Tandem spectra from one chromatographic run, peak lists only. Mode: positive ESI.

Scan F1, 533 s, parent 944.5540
Abundant (> 20 %) at m/z 808.5797, 625.5212, 146.9839, 749.5114, 809.5881, 603.5392.
Less abundant (5–20 %) at m/z 750.5221, 626.5262, 626.4918, 625.4532, 810.5981, 542.4951, 200.9521, 808.4271, 809.4923, 809.4317, 226.9492, 164.9922.

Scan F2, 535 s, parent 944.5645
Abundant (> 20 %) at m/z 808.5817, 809.5840, 146.9832, 749.5088, 625.5219, 809.5269, 626.5131, 603.5335.
Less abundant (5–20 %) at m/z 750.5016, 158.9688, 749.4105, 226.9491, 810.5965, 604.5479, 469.2899, 749.3377, 216.9247, 627.5290.

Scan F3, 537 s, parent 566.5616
Abundant (> 20 %) at m/z 566.5652, 226.9555.
Less abundant (5–20 %) at m/z 158.9662, 429.3211, 564.5320, 564.5768, 564.4642, 563.4360, 311.2908.
Low abundance (≤ 5 %) at m/z 564.4304, 312.3194, 284.2790, 429.2739, 294.9465, 564.3922, 228.9478, 280.1646, 563.3890.

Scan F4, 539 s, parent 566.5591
Abundant (> 20 %) at m/z 566.5605, 226.9531.
Less abundant (5–20 %) at m/z 158.9666, 564.5585.
Low abundance (≤ 5 %) at m/z 564.4536, 564.6312, 563.4527, 123.1222, 407.3003, 430.3394, 563.4092, 349.1700, 475.3767, 182.1726, 284.2978, 563.5040, 226.8639, 429.3284.

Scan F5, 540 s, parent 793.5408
Abundant (> 20 %) at m/z 146.9826, 542.4966, 184.0729, 725.5590, 666.4805, 543.4979, 726.5555.
Less abundant (5–20 %) at m/z 667.4808, 185.0793, 184.0425, 782.5607, 226.9551, 216.9256, 749.5120, 577.5338, 625.4988, 186.0811, 625.5293.

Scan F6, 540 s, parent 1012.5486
Abundant (> 20 %) at m/z 808.5862, 809.5858, 749.5092.
Less abundant (5–20 %) at m/z 750.5292, 226.9511, 810.5929, 625.5319, 146.9844, 725.5576, 625.4841, 603.5359, 336.9177, 750.4747, 808.4655, 626.5272, 666.4767, 726.5514, 876.5559.

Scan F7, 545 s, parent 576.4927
Abundant (> 20 %) at m/z 576.4931.
Less abundant (5–20 %) at m/z 573.5775, 200.9536, 574.5709, 377.2934, 461.3552, 574.4708, 573.4735, 135.0291.
Low abundance (≤ 5 %) at m/z 545.4908, 220.9689, 153.0559, 158.9680, 226.9538, 573.4030, 572.5638, 135.0041, 548.4088.

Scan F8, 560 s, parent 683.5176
Abundant (> 20 %) at m/z 683.5180, 560.4938.
Less abundant (5–20 %) at m/z 681.4993, 343.2020, 325.2076, 343.2243, 158.9610, 341.3042, 399.2309, 680.4836, 544.2444, 561.5001, 544.2783, 226.9395.
Low abundance (≤ 5 %) at m/z 341.2776, 343.1326, 216.9184, 156.1578.

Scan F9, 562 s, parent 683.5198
Abundant (> 20 %) at m/z 683.5154, 560.4971, 681.5021.
Less abundant (5–20 %) at m/z 343.2219, 341.3095, 561.5012, 545.2666, 325.2090, 344.2199, 216.9223, 226.9519, 399.1968, 399.2484.
Low abundance (≤ 5 %) at m/z 680.5106, 410.8484, 312.2666, 681.5835, 363.2589.

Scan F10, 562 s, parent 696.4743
Abundant (> 20 %) at m/z 560.4983, 561.5011.
Less abundant (5–20 %) at m/z 562.5010.

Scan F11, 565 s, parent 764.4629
Abundant (> 20 %) at m/z 158.9650, 184.0750, 226.9521, 560.5016.
Less abundant (5–20 %) at m/z 561.5089, 185.0785, 561.4819.

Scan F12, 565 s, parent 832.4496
Abundant (> 20 %) at m/z 226.9517, 158.9653.
Less abundant (5–20 %) at m/z 560.4966, 561.4943.
Low abundance (≤ 5 %) at m/z 227.9556, 294.9442.

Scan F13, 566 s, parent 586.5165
Abundant (> 20 %) at m/z 586.5109.
Less abundant (5–20 %) at m/z 226.9509, 200.9459.
Low abundance (≤ 5 %) at m/z 176.0668, 123.1197, 541.5050, 457.3796, 230.0936, 148.9448, 221.9295, 321.2031, 584.5715, 517.3395, 243.9456.

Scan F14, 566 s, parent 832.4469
Abundant (> 20 %) at m/z 226.9527, 158.9646, 560.5060.
Less abundant (5–20 %) at m/z 294.9336.
Low abundance (≤ 5 %) at m/z 227.9581, 218.9194, 561.5072.

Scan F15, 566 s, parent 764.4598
Abundant (> 20 %) at m/z 184.0749, 158.9659, 226.9529, 560.5041.
Less abundant (5–20 %) at m/z 185.0792, 561.4851, 216.9288, 226.9071, 562.5048.
Low abundance (≤ 5 %) at m/z 761.6214.

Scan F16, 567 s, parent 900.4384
Abundant (> 20 %) at m/z 226.9509, 158.9665.
Less abundant (5–20 %) at m/z 560.5001, 561.5079.
Low abundance (≤ 5 %) at m/z 561.4323, 200.9501.

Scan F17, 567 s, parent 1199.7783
Abundant (> 20 %) at m/z 1199.7701.
Less abundant (5–20 %) at m/z 1197.7540, 226.9494.
Low abundance (≤ 5 %) at m/z 808.5638, 809.5598, 1197.6364, 362.9396, 725.5429, 726.5547, 431.0196, 422.8782, 174.9585, 1196.7732, 560.4923.

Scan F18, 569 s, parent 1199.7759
Abundant (> 20 %) at m/z 1199.7753.
Low abundance (≤ 5 %) at m/z 1197.7716, 725.5485, 808.5773, 785.3419, 219.1769, 265.9662, 565.2352, 1197.6866, 809.5865.

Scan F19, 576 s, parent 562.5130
Abundant (> 20 %) at m/z 562.5075, 560.4987.
Less abundant (5–20 %) at m/z 559.4681, 560.4090, 200.9518, 218.9298, 560.3463, 264.2699, 559.5135, 237.1219, 142.9382, 321.2479, 158.9707, 521.3609, 559.3737, 226.9624, 265.2694, 363.2789.

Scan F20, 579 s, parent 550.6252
Abundant (> 20 %) at m/z 550.6234.
Less abundant (5–20 %) at m/z 264.2644, 298.3384.
Low abundance (≤ 5 %) at m/z 547.4634, 282.2645, 548.4836, 299.3427, 210.8884, 548.4383, 252.2644, 296.3322, 119.0871, 547.4081, 224.9983, 217.0264, 253.1073, 200.9497, 494.3234.

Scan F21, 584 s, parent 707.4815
Abundant (> 20 %) at m/z 639.4957, 640.4962, 184.0743.
Less abundant (5–20 %) at m/z 641.4973, 200.9565, 185.0763, 641.4533.
Low abundance (≤ 5 %) at m/z 640.3832.

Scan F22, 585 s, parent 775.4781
Abundant (> 20 %) at m/z 639.4937, 640.4963.
Less abundant (5–20 %) at m/z 184.0706, 226.9531, 200.9555, 158.9628, 641.4988, 639.3555.

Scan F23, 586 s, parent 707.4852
Abundant (> 20 %) at m/z 639.4926, 640.4969, 184.0751.
Less abundant (5–20 %) at m/z 200.9542, 641.4979, 226.9546, 185.0812, 639.3785.
Low abundance (≤ 5 %) at m/z 639.2961, 705.5910.

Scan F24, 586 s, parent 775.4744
Abundant (> 20 %) at m/z 639.4948, 640.5058, 184.0744, 226.9516.
Less abundant (5–20 %) at m/z 639.4073, 640.4539, 641.5024, 216.9106, 640.3152, 200.9483, 135.0011.
Low abundance (≤ 5 %) at m/z 204.9996, 185.0773, 143.1284, 651.5792, 295.9185.

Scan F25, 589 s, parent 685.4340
Abundant (> 20 %) at m/z 685.4337.
Low abundance (≤ 5 %) at m/z 685.1378.

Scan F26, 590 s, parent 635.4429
Abundant (> 20 %) at m/z 635.4398, 226.9533, 158.9654, 620.4374.
Less abundant (5–20 %) at m/z 243.1372, 633.5289, 100.0765, 264.2721, 226.9147, 621.3423, 605.4031, 580.3798, 335.2424, 632.6121, 135.0474, 620.3580, 228.1114, 221.1592.

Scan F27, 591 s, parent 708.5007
Abundant (> 20 %) at m/z 551.3265, 495.2595, 639.4929, 607.3842, 663.4515, 640.4931, 664.4488, 439.2038, 496.2517, 552.3268.
Less abundant (5–20 %) at m/z 184.0760, 639.4081, 608.3773, 641.4981, 552.2255, 200.9571, 439.1354, 639.3618.

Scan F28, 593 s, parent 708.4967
Abundant (> 20 %) at m/z 551.3249, 495.2615, 639.4929, 607.3822, 608.3816, 641.5058, 184.0768, 663.4478, 496.2674, 552.3304, 439.2061.
Less abundant (5–20 %) at m/z 200.9542, 640.4980, 664.4509, 186.0809, 664.3871, 553.3306, 226.9455.

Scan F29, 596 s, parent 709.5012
Abundant (> 20 %) at m/z 641.5043, 642.5209, 495.2571, 607.3965, 551.3286, 663.4560.
Less abundant (5–20 %) at m/z 496.2706, 552.3330, 200.9512, 640.4988, 642.4541, 639.5087, 639.4834, 551.2631, 643.4966, 664.4648, 608.3984, 552.3004.

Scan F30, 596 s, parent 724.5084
Abundant (> 20 %) at m/z 685.4344, 686.4377.
Less abundant (5–20 %) at m/z 588.5326, 589.5298, 687.4414.

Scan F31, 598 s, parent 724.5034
Abundant (> 20 %) at m/z 685.4326, 686.4369.
Less abundant (5–20 %) at m/z 588.5313, 589.5254, 542.4848.
Low abundance (≤ 5 %) at m/z 687.4453.

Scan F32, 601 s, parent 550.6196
Abundant (> 20 %) at m/z 550.6271.
Less abundant (5–20 %) at m/z 264.2632, 265.2695, 282.2669, 298.3488.
Low abundance (≤ 5 %) at m/z 219.1283, 505.2130, 209.1174, 252.2649, 547.4936, 199.1144.

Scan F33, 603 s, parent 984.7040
Abundant (> 20 %) at m/z 984.6997, 226.9522, 158.9642.
Less abundant (5–20 %) at m/z 782.5680, 822.6305, 849.6681, 264.2635, 783.5791, 782.5176, 352.8931, 848.6435, 294.9319, 646.6050, 294.9063, 216.9134, 218.9244, 381.9464, 686.4178.

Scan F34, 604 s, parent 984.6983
Abundant (> 20 %) at m/z 984.6925, 226.9536, 158.9651.
Less abundant (5–20 %) at m/z 782.5651, 200.9536, 848.6733, 216.9094, 646.6213, 282.2801, 782.5226, 294.9507, 849.6544, 284.9180, 783.5707, 362.9099, 588.4836, 352.8951, 157.0820.

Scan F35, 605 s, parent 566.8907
Abundant (> 20 %) at m/z 226.9529, 158.9640, 264.2711.
Less abundant (5–20 %) at m/z 282.2825, 284.2920, 252.2692, 227.9640, 265.2722, 268.2953.
Low abundance (≤ 5 %) at m/z 312.3046, 224.9792, 282.2460, 564.4866, 123.1107.

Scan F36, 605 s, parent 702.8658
Abundant (> 20 %) at m/z 184.0722, 226.9518, 158.9650.
Less abundant (5–20 %) at m/z 632.5398, 362.9191, 200.9531, 227.9567, 633.5618, 294.9427.
Low abundance (≤ 5 %) at m/z 185.0796, 630.4957.

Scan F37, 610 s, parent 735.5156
Abundant (> 20 %) at m/z 667.5237, 668.5180, 226.9532.
Less abundant (5–20 %) at m/z 669.5406, 667.3726, 158.9619, 200.9502, 668.4409.
Low abundance (≤ 5 %) at m/z 168.0614, 184.0767.

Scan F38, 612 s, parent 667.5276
Abundant (> 20 %) at m/z 667.5286, 226.9550.
Less abundant (5–20 %) at m/z 311.2907, 158.9606, 312.2937, 602.5585, 200.9536, 311.2618, 485.3712, 134.9968, 311.2217, 270.9804, 260.9445.
Low abundance (≤ 5 %) at m/z 226.9204, 263.1659.

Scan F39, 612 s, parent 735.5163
Abundant (> 20 %) at m/z 667.5292, 668.5237.
Less abundant (5–20 %) at m/z 226.9525, 669.5214, 200.9528.

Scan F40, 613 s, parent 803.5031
Abundant (> 20 %) at m/z 667.5291, 668.5328.
Less abundant (5–20 %) at m/z 669.5211, 226.9513, 668.4444, 158.9650, 669.4724.
Low abundance (≤ 5 %) at m/z 668.3743, 625.5181.

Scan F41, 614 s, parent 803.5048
Abundant (> 20 %) at m/z 667.5234, 668.5278.
Less abundant (5–20 %) at m/z 226.9500, 669.5451, 667.3629.
Low abundance (≤ 5 %) at m/z 667.3141, 158.9616, 625.5299.

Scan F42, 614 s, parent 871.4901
Abundant (> 20 %) at m/z 158.9646, 226.9511, 667.5237.
Less abundant (5–20 %) at m/z 226.9118, 668.5347, 159.9729, 669.5278, 667.4510, 311.9911, 808.6113, 430.8852.
Low abundance (≤ 5 %) at m/z 625.5112, 260.9500, 808.4965, 206.1556, 403.3016, 869.1849, 722.5320.

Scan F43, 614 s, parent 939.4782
Abundant (> 20 %) at m/z 226.9527, 158.9666.
Less abundant (5–20 %) at m/z 667.5275, 294.9406.
Low abundance (≤ 5 %) at m/z 362.9359.

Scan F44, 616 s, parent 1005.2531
Abundant (> 20 %) at m/z 226.9501, 1003.2454, 158.9648, 1005.2388.
Less abundant (5–20 %) at m/z 294.9397, 1003.7242, 362.9351, 667.5032, 270.9755, 1002.7047, 808.5945.
Low abundance (≤ 5 %) at m/z 226.8963, 430.9316, 392.8805.

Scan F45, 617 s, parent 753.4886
Abundant (> 20 %) at m/z 617.5154, 618.5106, 619.5272.
Less abundant (5–20 %) at m/z 158.9658.

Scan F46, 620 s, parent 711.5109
Abundant (> 20 %) at m/z 643.5236, 644.5319.
Less abundant (5–20 %) at m/z 643.4146, 645.5230, 327.2286.
Low abundance (≤ 5 %) at m/z 644.4028, 645.4775.

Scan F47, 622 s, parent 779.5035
Abundant (> 20 %) at m/z 643.5270, 644.5287.
Less abundant (5–20 %) at m/z 146.9828, 645.5318, 643.4326, 599.4934, 158.9639, 644.4319.
Low abundance (≤ 5 %) at m/z 156.9942, 723.4787, 97.0954.

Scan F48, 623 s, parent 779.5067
Abundant (> 20 %) at m/z 643.5236, 644.5334, 146.9856.
Less abundant (5–20 %) at m/z 577.5411, 146.9671, 599.4820, 645.5442, 158.9682, 226.9588, 723.4958, 200.9464, 644.4036, 645.4789.
Low abundance (≤ 5 %) at m/z 643.3293, 216.9267, 184.0803, 124.1229, 644.2868.

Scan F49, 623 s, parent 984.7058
Abundant (> 20 %) at m/z 226.9517, 984.6942, 158.9626.
Less abundant (5–20 %) at m/z 135.0055, 294.9329, 200.9521, 783.5840, 362.9191, 782.4995, 822.6087, 146.9747.
Low abundance (≤ 5 %) at m/z 218.9203, 264.2699, 227.9592, 274.8748, 617.5165.

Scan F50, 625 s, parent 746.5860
Abundant (> 20 %) at m/z 678.6008, 679.5964, 200.9561, 618.5015, 617.5078.
Less abundant (5–20 %) at m/z 743.6013, 679.5166, 184.0745, 680.5734, 305.2444, 399.3070, 678.4239, 135.0073, 158.9632, 268.1550, 744.5985, 270.9764, 612.2682.

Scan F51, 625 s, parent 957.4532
Abundant (> 20 %) at m/z 226.9516.
Less abundant (5–20 %) at m/z 158.9613, 294.9391, 294.8960.
Low abundance (≤ 5 %) at m/z 362.9240.

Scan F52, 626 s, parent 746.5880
Abundant (> 20 %) at m/z 678.6057, 679.6028.
Less abundant (5–20 %) at m/z 680.6165, 617.5190, 743.5759, 200.9545.
Low abundance (≤ 5 %) at m/z 679.4744, 744.6108, 678.4432, 618.5327, 270.9837.

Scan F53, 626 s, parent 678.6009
Abundant (> 20 %) at m/z 678.6046, 200.9498.
Less abundant (5–20 %) at m/z 675.5551, 226.9491, 489.3735, 135.0094, 545.2355.
Low abundance (≤ 5 %) at m/z 336.9202, 676.5887, 618.5212, 316.1879, 496.1221.

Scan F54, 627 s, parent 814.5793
Abundant (> 20 %) at m/z 678.6032, 679.6068.
Less abundant (5–20 %) at m/z 226.9535, 680.6220, 270.9833, 264.2786, 678.4562, 218.9153.
Low abundance (≤ 5 %) at m/z 627.5402, 613.5426, 200.9547.

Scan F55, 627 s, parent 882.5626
Abundant (> 20 %) at m/z 226.9547, 158.9644, 678.5929.
Less abundant (5–20 %) at m/z 218.9222, 216.9227, 227.9511, 218.8928, 336.9321, 679.6194, 617.5068.

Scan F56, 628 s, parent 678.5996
Abundant (> 20 %) at m/z 678.6071, 200.9510.
Less abundant (5–20 %) at m/z 135.0070.
Low abundance (≤ 5 %) at m/z 226.9556, 675.5555, 270.9857, 544.2779, 225.1067, 675.4483, 613.4868, 336.9291, 195.0561.

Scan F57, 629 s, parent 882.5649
Abundant (> 20 %) at m/z 226.9527, 158.9657, 678.6042.
Less abundant (5–20 %) at m/z 679.6025, 227.9539, 200.9508, 270.9747, 216.9224, 751.5181.
Low abundance (≤ 5 %) at m/z 160.9745, 336.9420, 474.8946, 218.9257.

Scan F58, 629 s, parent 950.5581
Abundant (> 20 %) at m/z 226.9516.
Less abundant (5–20 %) at m/z 158.9641, 294.9386, 678.5965, 216.9245, 679.5919, 700.5749, 184.8892.

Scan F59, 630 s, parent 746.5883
Abundant (> 20 %) at m/z 678.5988, 679.6047.
Less abundant (5–20 %) at m/z 680.6121, 200.9537, 678.4525, 700.5942, 336.9322, 270.9798, 743.5831.

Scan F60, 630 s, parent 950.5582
Abundant (> 20 %) at m/z 226.9532, 158.9671, 678.6028.
Less abundant (5–20 %) at m/z 679.5876, 294.9329, 336.9363, 227.9544, 216.9276.
Low abundance (≤ 5 %) at m/z 218.9185, 678.5128.

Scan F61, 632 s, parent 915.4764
Abundant (> 20 %) at m/z 226.9538, 158.9644.
Less abundant (5–20 %) at m/z 146.9844, 158.9431, 782.5847, 599.4958, 782.5378, 294.9385, 336.9269, 643.5284, 227.9557.
Low abundance (≤ 5 %) at m/z 723.4249, 783.5536.

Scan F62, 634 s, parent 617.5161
Abundant (> 20 %) at m/z 615.5323, 264.2697, 264.2365, 577.4424, 216.9310, 444.3291.

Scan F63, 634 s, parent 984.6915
Abundant (> 20 %) at m/z 226.9512, 158.9628.
Less abundant (5–20 %) at m/z 227.9551, 783.5651, 430.9131, 294.9363, 822.6067, 146.9817, 226.9075, 216.9227, 782.5413, 723.4996, 647.5186, 262.8289.
Low abundance (≤ 5 %) at m/z 294.9047, 404.8868, 307.9944, 326.8814.

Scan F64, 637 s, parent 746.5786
Abundant (> 20 %) at m/z 678.6008, 709.3773, 200.9539, 679.5974, 270.9751, 336.9171.
Less abundant (5–20 %) at m/z 226.9529, 709.2441, 678.5162, 617.5172, 680.5723, 184.0737, 613.5095, 710.3748, 693.3829, 743.5765, 679.4147, 124.1233.

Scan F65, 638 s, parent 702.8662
Abundant (> 20 %) at m/z 226.9495, 184.0739, 158.9650.
Less abundant (5–20 %) at m/z 227.9550, 362.9283, 294.9382.
Low abundance (≤ 5 %) at m/z 226.8948, 185.0833, 430.9128.

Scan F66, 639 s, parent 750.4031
Abundant (> 20 %) at m/z 709.3781, 711.3776, 710.3770, 616.5568.
Less abundant (5–20 %) at m/z 712.3835, 678.5974, 679.5871, 617.5637, 709.2287.
Low abundance (≤ 5 %) at m/z 693.3517.

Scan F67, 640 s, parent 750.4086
Abundant (> 20 %) at m/z 709.3842, 710.3901, 711.3853.
Less abundant (5–20 %) at m/z 712.3819, 616.5717, 617.5735, 226.9547, 679.6166.
Low abundance (≤ 5 %) at m/z 617.5290, 711.2025, 135.0062, 711.2562.

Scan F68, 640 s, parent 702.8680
Abundant (> 20 %) at m/z 226.9513, 184.0758, 158.9666.
Less abundant (5–20 %) at m/z 158.9472, 362.9314, 294.9334.
Low abundance (≤ 5 %) at m/z 227.9176.

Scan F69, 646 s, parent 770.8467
Abundant (> 20 %) at m/z 226.9528, 158.9641.
Less abundant (5–20 %) at m/z 362.9241, 184.0736, 430.9158, 294.9387.

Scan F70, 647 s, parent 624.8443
Abundant (> 20 %) at m/z 622.0214, 226.9492, 540.0037, 216.9204.
Less abundant (5–20 %) at m/z 623.0305, 158.9650, 264.2640, 218.9228, 309.9208, 340.3575, 622.9012.
Low abundance (≤ 5 %) at m/z 212.9177, 475.9905, 294.9387, 265.9356, 206.9770, 478.9896.

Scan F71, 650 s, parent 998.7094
Abundant (> 20 %) at m/z 226.9500, 998.7051, 362.9221.
Less abundant (5–20 %) at m/z 158.9644, 420.8926, 808.5618, 666.4988, 158.9313, 216.9168, 660.5847, 542.4447, 782.5571, 328.8761, 270.9559, 533.0990, 692.6124, 294.9250, 200.9472.

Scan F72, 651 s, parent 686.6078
Abundant (> 20 %) at m/z 686.6028, 317.2047.
Less abundant (5–20 %) at m/z 619.5200, 620.5389, 616.5429, 362.9301, 617.4953, 683.5409, 200.9507, 617.4493, 243.9435, 158.9704, 616.4256, 197.2388.
Low abundance (≤ 5 %) at m/z 175.0328, 598.3067, 193.1193.

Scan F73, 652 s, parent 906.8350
Abundant (> 20 %) at m/z 226.9517, 362.9229, 430.9135.
Less abundant (5–20 %) at m/z 158.9637, 566.8652, 294.9364, 498.9049, 227.9532, 270.9698.
Low abundance (≤ 5 %) at m/z 420.8714, 107.9683, 216.9222.

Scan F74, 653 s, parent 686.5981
Abundant (> 20 %) at m/z 686.6057, 317.2088, 619.5126.
Less abundant (5–20 %) at m/z 620.5217, 226.9539, 318.2027, 684.5742.
Low abundance (≤ 5 %) at m/z 200.9502, 318.1693, 617.5590, 159.9814, 109.0648, 216.9235, 207.2179, 416.9442.

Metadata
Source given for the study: animalia
Acquired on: maXis
Preparation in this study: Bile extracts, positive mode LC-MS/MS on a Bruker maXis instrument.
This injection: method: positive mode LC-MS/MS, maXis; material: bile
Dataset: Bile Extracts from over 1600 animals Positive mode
